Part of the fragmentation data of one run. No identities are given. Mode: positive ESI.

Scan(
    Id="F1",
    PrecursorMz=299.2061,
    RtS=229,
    peak_mz=[91.052, 109.132, 112.971, 126.009, 140.896, 140.970, 171.082, 176.011, 182.103, 183.100, 184.095, 185.101, 185.122, 187.135, 188.054, 191.065, 194.786, 196.114, 197.118, 198.129, 198.959, 199.135, 201.883, 207.092, 211.194, 212.140, 226.163, 227.114, 227.171, 230.933, 232.922, 236.119, 238.151, 248.072, 254.188, 282.198],
    I=[542, 431, 376, 440, 349, 193, 284, 321, 422, 312, 339, 449, 1000, 468, 312, 385, 330, 303, 229, 339, 321, 670, 303, 367, 339, 349, 339, 239, 358, 449, 413, 266, 468, 303, 358, 312]
)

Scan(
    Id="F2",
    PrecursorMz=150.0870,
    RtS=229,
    peak_mz=[93.055, 103.050, 105.071, 106.065, 107.069, 147.005],
    I=[394, 1000, 426, 436, 468, 394]
)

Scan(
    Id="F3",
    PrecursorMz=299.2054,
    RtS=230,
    peak_mz=[85.085, 89.069, 98.091, 105.071, 109.120, 123.117, 162.913, 168.083, 169.086, 170.089, 172.120, 172.177, 181.088, 182.091, 183.103, 183.132, 184.114, 185.121, 186.115, 196.112, 197.107, 198.126, 199.982, 200.142, 210.125, 212.109, 212.144, 213.152, 223.127, 224.124, 226.160, 241.183, 254.184, 254.960, 282.198, 295.203],
    I=[242, 154, 167, 207, 216, 159, 163, 172, 159, 176, 198, 260, 185, 207, 229, 181, 419, 577, 159, 383, 229, 595, 238, 211, 247, 150, 1000, 181, 189, 220, 529, 167, 423, 207, 167, 150]
)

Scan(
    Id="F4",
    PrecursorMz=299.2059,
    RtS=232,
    peak_mz=[82.045, 99.041, 115.090, 119.085, 120.989, 135.948, 138.022, 140.038, 162.076, 164.983, 168.083, 169.099, 170.086, 181.024, 184.110, 185.114, 186.088, 188.097, 196.116, 198.123, 199.133, 208.116, 212.143, 214.965, 219.957, 224.139, 225.132, 226.155, 229.134, 237.160, 238.167, 240.173, 241.072, 254.189, 255.166, 282.171],
    I=[772, 696, 519, 621, 481, 621, 481, 532, 671, 443, 658, 557, 418, 595, 532, 747, 519, 608, 456, 899, 621, 646, 937, 380, 456, 519, 519, 405, 570, 595, 367, 354, 468, 1000, 582, 557]
)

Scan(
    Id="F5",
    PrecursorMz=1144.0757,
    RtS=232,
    peak_mz=[75.081, 85.963, 95.963, 107.965, 158.957, 166.181, 223.094, 224.096, 224.157, 226.113, 448.493, 502.462, 524.999, 582.889, 594.969, 690.940, 694.848, 720.319, 722.933, 723.265, 770.966, 810.363, 831.618, 838.641, 840.123, 846.603, 856.768, 857.327, 897.271, 916.825, 944.007, 944.831, 945.001, 947.035, 976.384, 1025.701],
    I=[102, 197, 109, 139, 128, 157, 1000, 325, 135, 182, 142, 84, 102, 131, 124, 128, 161, 139, 113, 157, 128, 128, 117, 77, 161, 99, 106, 120, 91, 131, 172, 91, 204, 139, 128, 131]
)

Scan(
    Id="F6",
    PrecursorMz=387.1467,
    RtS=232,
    peak_mz=[53.901, 97.033, 98.095, 123.117, 126.128, 129.857, 130.127, 131.059, 135.059, 145.123, 149.020, 154.079, 167.045, 172.080, 173.079, 181.147, 225.058, 225.895, 229.074, 237.148, 241.087, 243.035, 245.150, 248.147, 255.204, 258.973, 259.013, 260.025, 266.799, 267.010, 274.037, 317.010, 370.236, 372.129, 373.121, 374.135],
    I=[398, 359, 1000, 398, 718, 330, 369, 388, 515, 466, 369, 359, 437, 369, 427, 427, 447, 369, 398, 379, 330, 301, 427, 311, 388, 311, 359, 369, 369, 408, 379, 330, 437, 447, 291, 340]
)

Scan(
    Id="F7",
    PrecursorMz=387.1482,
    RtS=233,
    peak_mz=[76.898, 76.970, 96.078, 98.096, 99.100, 102.093, 125.115, 126.128, 127.126, 135.035, 142.165, 167.075, 182.075, 206.096, 210.956, 212.048, 212.874, 228.045, 242.006, 242.771, 244.014, 245.140, 259.011, 260.026, 261.233, 268.026, 272.118, 274.035, 275.038, 353.857, 363.037, 370.146, 372.131, 373.137, 374.128, 385.260],
    I=[109, 107, 101, 539, 107, 146, 93, 1000, 142, 91, 103, 91, 93, 84, 111, 130, 84, 91, 93, 84, 119, 97, 212, 175, 95, 99, 91, 128, 107, 93, 86, 161, 525, 119, 136, 91]
)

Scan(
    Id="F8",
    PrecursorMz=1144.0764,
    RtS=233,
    peak_mz=[107.965, 150.002, 150.996, 222.138, 223.093, 224.098, 224.744, 225.107, 225.150, 245.833, 316.128, 507.789, 679.663, 698.815, 699.562, 699.715, 727.409, 752.246, 757.781, 765.741, 798.014, 810.635, 830.987, 831.819, 868.019, 875.748, 887.271, 943.988, 945.033, 946.003, 946.025, 946.796],
    I=[99, 20, 103, 62, 1000, 224, 52, 89, 91, 12, 42, 106, 54, 42, 84, 103, 59, 116, 79, 54, 89, 89, 79, 81, 37, 71, 76, 227, 79, 64, 81, 27]
)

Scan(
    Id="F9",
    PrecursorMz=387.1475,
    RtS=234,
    peak_mz=[98.095, 99.100, 102.093, 114.095, 124.113, 126.127, 127.134, 128.053, 132.978, 135.043, 135.121, 136.020, 159.064, 191.079, 193.048, 194.112, 211.042, 212.045, 223.062, 241.109, 245.034, 248.879, 259.008, 260.028, 271.239, 274.031, 287.019, 287.826, 292.123, 343.304, 346.846, 370.150, 372.136, 373.117, 374.134, 387.145],
    I=[1000, 151, 167, 164, 212, 656, 138, 141, 209, 280, 154, 135, 132, 116, 148, 116, 154, 145, 138, 132, 138, 151, 238, 154, 141, 222, 132, 125, 158, 122, 158, 132, 215, 141, 138, 212]
)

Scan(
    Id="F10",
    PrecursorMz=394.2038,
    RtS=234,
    peak_mz=[98.094, 110.095, 118.067, 120.045, 120.967, 121.052, 122.055, 123.035, 124.071, 130.027, 143.088, 148.038, 148.069, 150.089, 159.997, 160.037, 161.042, 175.079, 176.069, 178.122, 185.014, 189.851, 190.109, 190.132, 193.138, 201.799, 202.090, 216.125, 243.153, 245.125, 246.116, 257.122, 269.122, 282.238, 358.941, 363.101],
    I=[111, 77, 97, 190, 86, 129, 85, 74, 83, 77, 90, 79, 77, 148, 85, 1000, 79, 90, 76, 88, 113, 92, 199, 93, 97, 83, 155, 85, 74, 190, 120, 83, 77, 77, 79, 79]
)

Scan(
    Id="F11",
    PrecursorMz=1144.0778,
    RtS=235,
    peak_mz=[135.000, 201.183, 203.805, 223.094, 225.183, 227.069, 263.057, 357.228, 376.300, 590.893, 600.873, 642.812, 694.770, 701.986, 730.806, 736.056, 738.704, 762.610, 779.678, 782.966, 790.760, 804.736, 821.815, 837.863, 897.725, 929.877, 931.881, 943.977, 944.015, 944.941, 944.999, 947.206, 1000.173, 1049.937, 1054.510, 1102.194],
    I=[458, 340, 319, 1000, 436, 415, 223, 351, 447, 809, 585, 213, 372, 383, 213, 691, 340, 319, 447, 351, 458, 383, 298, 298, 383, 266, 234, 925, 383, 277, 383, 277, 426, 319, 383, 202]
)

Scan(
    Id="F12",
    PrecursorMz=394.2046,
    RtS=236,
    peak_mz=[56.983, 98.059, 105.058, 107.094, 114.059, 116.104, 118.012, 118.069, 121.057, 123.024, 125.057, 133.028, 135.035, 136.076, 137.086, 142.025, 149.027, 150.090, 160.037, 164.914, 165.072, 167.016, 190.043, 190.108, 199.015, 200.996, 202.088, 215.981, 223.100, 227.000, 228.120, 245.120, 287.110, 298.867, 386.249, 388.729],
    I=[183, 188, 171, 188, 225, 167, 192, 238, 217, 533, 217, 192, 154, 188, 229, 183, 204, 183, 1000, 154, 583, 158, 188, 183, 221, 183, 471, 162, 158, 183, 183, 267, 154, 238, 167, 167]
)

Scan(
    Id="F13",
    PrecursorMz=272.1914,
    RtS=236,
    peak_mz=[76.024, 101.008, 119.076, 132.080, 145.051, 147.101, 152.067, 158.100, 159.065, 163.145, 167.111, 170.091, 172.106, 174.984, 176.144, 184.041, 184.114, 185.131, 186.123, 198.148, 204.989, 224.139, 226.119, 227.156, 237.083, 242.939, 254.163, 254.191, 255.195, 255.990, 257.154, 270.194, 272.190],
    I=[373, 245, 588, 500, 471, 314, 618, 441, 284, 177, 186, 363, 402, 510, 1000, 333, 382, 373, 402, 333, 304, 431, 529, 382, 333, 255, 510, 412, 265, 186, 304, 265, 265]
)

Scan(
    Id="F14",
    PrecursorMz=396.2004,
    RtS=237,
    peak_mz=[77.901, 95.028, 98.059, 111.035, 113.842, 120.042, 121.853, 123.023, 139.001, 141.017, 145.053, 146.978, 149.024, 151.143, 160.036, 165.073, 187.007, 194.096, 198.240, 203.025, 203.110, 204.112, 205.055, 205.936, 213.084, 216.136, 223.091, 233.980, 246.057, 259.028, 262.117, 263.148, 275.121, 292.159, 307.043, 324.205],
    I=[172, 106, 400, 97, 191, 106, 100, 906, 109, 141, 197, 153, 94, 125, 159, 1000, 119, 116, 112, 109, 144, 97, 141, 137, 100, 97, 134, 112, 137, 128, 175, 100, 156, 184, 112, 125]
)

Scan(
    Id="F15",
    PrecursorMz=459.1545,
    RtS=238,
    peak_mz=[150.095, 170.024, 200.988, 208.886, 215.134, 223.097, 224.100, 225.868, 240.877, 259.058, 259.124, 260.060, 262.151, 263.955, 278.874, 295.200, 313.846, 340.996, 345.110, 377.011, 436.943],
    I=[239, 128, 200, 183, 211, 1000, 256, 139, 156, 583, 211, 300, 122, 56, 256, 217, 189, 61, 222, 67, 183]
)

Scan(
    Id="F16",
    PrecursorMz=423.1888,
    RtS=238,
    peak_mz=[86.098, 122.015, 143.076, 169.964, 195.106, 214.927, 223.091, 223.788, 224.099, 226.104, 226.224, 240.778, 259.044, 269.946, 270.855, 278.887, 284.073, 285.003, 285.692, 297.966, 304.867, 311.007, 315.124, 323.220, 328.982, 331.224, 355.008, 359.011, 365.266, 377.022, 377.842, 381.993],
    I=[200, 242, 163, 221, 189, 116, 1000, 100, 453, 232, 58, 174, 168, 258, 205, 137, 105, 221, 84, 111, 68, 195, 216, 405, 168, 121, 179, 237, 232, 279, 195, 321]
)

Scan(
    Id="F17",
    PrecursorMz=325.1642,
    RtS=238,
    peak_mz=[109.044, 110.047, 116.047, 118.135, 128.062, 133.065, 143.090, 149.026, 155.019, 156.105, 166.065, 184.060, 195.070, 205.902, 207.065, 208.051, 219.065, 221.071, 227.068, 228.078, 234.067, 236.116, 238.070, 241.094, 242.096, 244.054, 246.070, 246.988, 247.080, 250.099, 261.096, 262.103, 263.106, 289.947, 307.158, 325.168],
    I=[1000, 190, 249, 132, 153, 138, 138, 127, 151, 169, 373, 138, 140, 135, 140, 299, 185, 315, 222, 177, 447, 143, 161, 148, 376, 135, 222, 132, 635, 190, 188, 799, 198, 153, 156, 225]
)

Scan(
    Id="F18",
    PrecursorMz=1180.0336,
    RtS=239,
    peak_mz=[105.860, 128.093, 140.077, 192.924, 259.056, 260.064, 263.131, 326.021, 345.002, 399.059, 420.079, 424.919, 483.560, 553.949, 604.860, 662.039, 697.295, 711.913, 712.668, 718.887, 734.630, 736.676, 756.663, 814.425, 821.917, 836.970, 862.807, 886.630, 919.719, 943.998, 944.916, 944.997, 946.972, 1010.769, 1094.541, 1132.484],
    I=[131, 74, 180, 101, 1000, 186, 142, 68, 224, 82, 112, 117, 101, 109, 87, 85, 79, 90, 55, 76, 93, 101, 63, 120, 87, 82, 101, 63, 71, 139, 76, 66, 71, 52, 117, 101]
)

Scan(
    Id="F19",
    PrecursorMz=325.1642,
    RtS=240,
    peak_mz=[105.946, 109.016, 109.044, 121.098, 122.097, 141.052, 142.070, 144.080, 156.079, 165.059, 166.067, 183.086, 183.148, 195.103, 211.133, 217.009, 218.063, 220.063, 221.072, 222.079, 223.071, 227.075, 234.077, 235.813, 236.085, 238.075, 242.100, 243.106, 245.068, 246.067, 247.075, 262.104, 263.099, 302.231, 307.157, 325.162],
    I=[361, 398, 1000, 324, 435, 361, 435, 315, 491, 417, 435, 287, 417, 306, 426, 454, 278, 546, 667, 324, 528, 315, 380, 491, 380, 398, 602, 296, 370, 389, 444, 546, 389, 278, 343, 296]
)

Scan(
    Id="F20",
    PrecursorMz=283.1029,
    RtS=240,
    peak_mz=[69.966, 82.963, 102.925, 114.964, 139.052, 140.042, 142.113, 142.914, 151.072, 154.061, 154.878, 155.056, 167.119, 168.076, 168.101, 178.074, 180.080, 180.919, 194.081, 195.089, 196.083, 202.122, 205.072, 205.782, 208.060, 221.076, 223.082, 224.093, 234.047, 236.061, 237.067, 238.071, 251.083, 258.096, 263.209, 268.111],
    I=[136, 129, 132, 145, 145, 161, 164, 129, 161, 139, 151, 132, 136, 259, 139, 132, 256, 155, 123, 467, 142, 155, 136, 214, 164, 136, 1000, 167, 123, 132, 136, 155, 315, 173, 158, 123]
)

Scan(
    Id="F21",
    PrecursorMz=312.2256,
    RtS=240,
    peak_mz=[96.002, 98.097, 120.910, 123.117, 141.026, 143.092, 157.050, 158.942, 180.138, 211.049, 228.177, 229.894, 233.764, 241.103, 296.898],
    I=[704, 1000, 287, 343, 407, 500, 333, 389, 398, 333, 315, 380, 407, 306, 130]
)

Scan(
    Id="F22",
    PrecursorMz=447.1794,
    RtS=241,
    peak_mz=[50.029, 50.938, 67.020, 75.984, 99.001, 108.145, 113.107, 114.112, 133.086, 135.895, 141.138, 141.185, 142.129, 145.051, 156.943, 177.910, 180.085, 196.069, 196.898, 207.096, 211.066, 212.043, 212.106, 214.034, 221.104, 226.035, 238.080, 239.078, 240.087, 255.049, 287.084, 301.097, 308.058, 317.893, 319.057, 340.173],
    I=[138, 125, 151, 138, 158, 168, 523, 306, 174, 194, 1000, 138, 151, 257, 151, 128, 128, 174, 141, 214, 161, 171, 145, 135, 188, 148, 135, 211, 184, 135, 204, 141, 155, 132, 365, 151]
)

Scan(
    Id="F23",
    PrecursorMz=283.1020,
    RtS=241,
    peak_mz=[106.054, 123.119, 130.175, 135.066, 140.049, 148.937, 154.061, 154.994, 156.084, 164.051, 178.065, 178.928, 179.059, 179.077, 181.102, 182.099, 184.117, 195.084, 196.077, 198.128, 202.934, 205.071, 206.076, 208.057, 213.985, 221.889, 222.075, 223.086, 225.141, 227.132, 236.110, 251.074, 255.978, 257.969, 267.176, 283.105],
    I=[424, 326, 455, 341, 364, 417, 318, 326, 455, 273, 417, 258, 318, 333, 341, 295, 280, 250, 333, 333, 295, 242, 280, 356, 333, 295, 250, 1000, 417, 341, 273, 667, 311, 333, 394, 606]
)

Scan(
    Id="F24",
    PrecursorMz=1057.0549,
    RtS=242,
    peak_mz=[136.071, 139.069, 156.943, 232.096, 236.033, 255.946, 261.114, 276.155, 303.052, 317.183, 339.153, 365.019, 381.305, 389.986, 420.953, 451.122, 544.931, 562.943, 572.446, 622.855, 637.866, 651.064, 682.995, 706.962, 714.816, 717.896, 740.934, 773.986, 803.827, 822.146, 836.826, 877.905, 943.988, 944.971, 974.655, 979.801],
    I=[1000, 505, 369, 427, 379, 388, 505, 340, 388, 524, 243, 243, 369, 243, 311, 369, 408, 262, 417, 252, 262, 281, 311, 252, 243, 359, 369, 252, 340, 301, 272, 320, 408, 320, 320, 243]
)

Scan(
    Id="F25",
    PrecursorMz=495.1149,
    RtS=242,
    peak_mz=[112.990, 132.856, 158.974, 160.991, 173.145, 192.104, 247.881, 253.934, 259.059, 259.874, 260.061, 261.056, 261.127, 265.072, 269.093, 279.017, 296.186, 299.018, 303.046, 324.076, 326.057, 340.996, 358.990, 360.931, 361.007, 377.003, 379.011, 380.975, 400.655, 402.474, 413.214, 433.894, 433.960],
    I=[109, 117, 90, 130, 106, 101, 128, 74, 1000, 24, 183, 74, 93, 125, 80, 88, 80, 45, 120, 98, 114, 85, 74, 125, 56, 82, 141, 27, 90, 85, 51, 98, 27]
)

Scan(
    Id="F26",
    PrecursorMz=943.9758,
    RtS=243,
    peak_mz=[228.084, 259.054, 290.147, 303.048, 359.730, 378.194, 407.979, 438.742, 442.456, 467.012, 486.998, 575.030, 576.960, 578.888, 598.056, 598.450, 598.811, 622.944, 628.860, 628.980, 640.100, 657.412, 659.002, 661.000, 663.017, 679.068, 687.219, 689.967, 710.279, 719.048, 734.949, 746.808, 770.916, 894.316, 921.961],
    I=[511, 1000, 211, 367, 144, 322, 489, 367, 411, 378, 411, 322, 433, 411, 189, 389, 456, 256, 355, 144, 256, 478, 456, 233, 344, 389, 167, 367, 233, 333, 244, 267, 289, 89, 289]
)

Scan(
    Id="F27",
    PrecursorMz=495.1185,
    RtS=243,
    peak_mz=[53.908, 71.026, 114.090, 132.909, 147.072, 155.044, 156.024, 170.957, 207.097, 226.937, 244.041, 246.889, 256.717, 256.851, 259.056, 259.153, 259.217, 259.877, 260.012, 260.059, 261.105, 261.130, 261.809, 278.070, 303.045, 306.112, 369.095, 377.013, 382.912, 395.037, 405.041, 431.208, 432.945, 485.892],
    I=[43, 169, 129, 33, 126, 142, 139, 113, 169, 30, 132, 93, 76, 142, 1000, 50, 63, 43, 50, 132, 76, 129, 119, 192, 119, 76, 176, 185, 139, 99, 116, 83, 93, 109]
)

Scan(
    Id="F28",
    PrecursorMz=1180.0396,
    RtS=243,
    peak_mz=[107.963, 134.971, 168.111, 215.040, 232.099, 259.055, 259.868, 260.059, 261.057, 277.072, 293.789, 321.719, 343.348, 448.139, 533.984, 577.053, 577.094, 581.376, 595.050, 651.927, 662.018, 663.899, 664.063, 747.798, 756.368, 788.344, 791.941, 809.950, 813.017, 818.986, 919.303, 944.002, 944.958, 945.075, 948.707, 1040.819],
    I=[201, 228, 214, 196, 156, 1000, 174, 308, 165, 179, 179, 201, 161, 161, 192, 147, 174, 245, 196, 237, 214, 196, 147, 196, 205, 165, 214, 152, 143, 156, 245, 254, 161, 192, 156, 156]
)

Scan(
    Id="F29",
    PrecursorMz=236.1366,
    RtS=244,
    peak_mz=[84.058, 98.914, 101.058, 118.873, 123.115, 124.117, 136.054, 137.093, 142.126, 143.131, 144.025, 144.085, 145.095, 166.179, 198.933, 209.790, 216.963, 220.105],
    I=[236, 325, 248, 32, 210, 242, 644, 242, 1000, 369, 121, 344, 83, 198, 210, 32, 299, 96]
)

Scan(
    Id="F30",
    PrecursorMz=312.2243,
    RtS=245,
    peak_mz=[44.929, 48.976, 78.892, 86.052, 97.951, 98.095, 101.966, 105.032, 123.080, 128.058, 129.019, 129.096, 143.088, 169.091, 171.111, 183.113, 184.117, 185.123, 194.051, 194.909, 198.120, 199.130, 202.114, 209.128, 210.128, 211.133, 212.138, 224.095, 246.182, 268.207, 273.930, 275.042, 276.893, 294.224, 295.224],
    I=[207, 125, 254, 155, 159, 1000, 112, 246, 185, 69, 254, 65, 341, 129, 207, 194, 198, 95, 185, 228, 164, 147, 198, 103, 177, 138, 159, 164, 250, 125, 108, 211, 151, 198, 138]
)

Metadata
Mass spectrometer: maXis
Dose: 10 µM
Extract: methanol
Run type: standard
Study: NIH Pharmacologically Active Library
Repository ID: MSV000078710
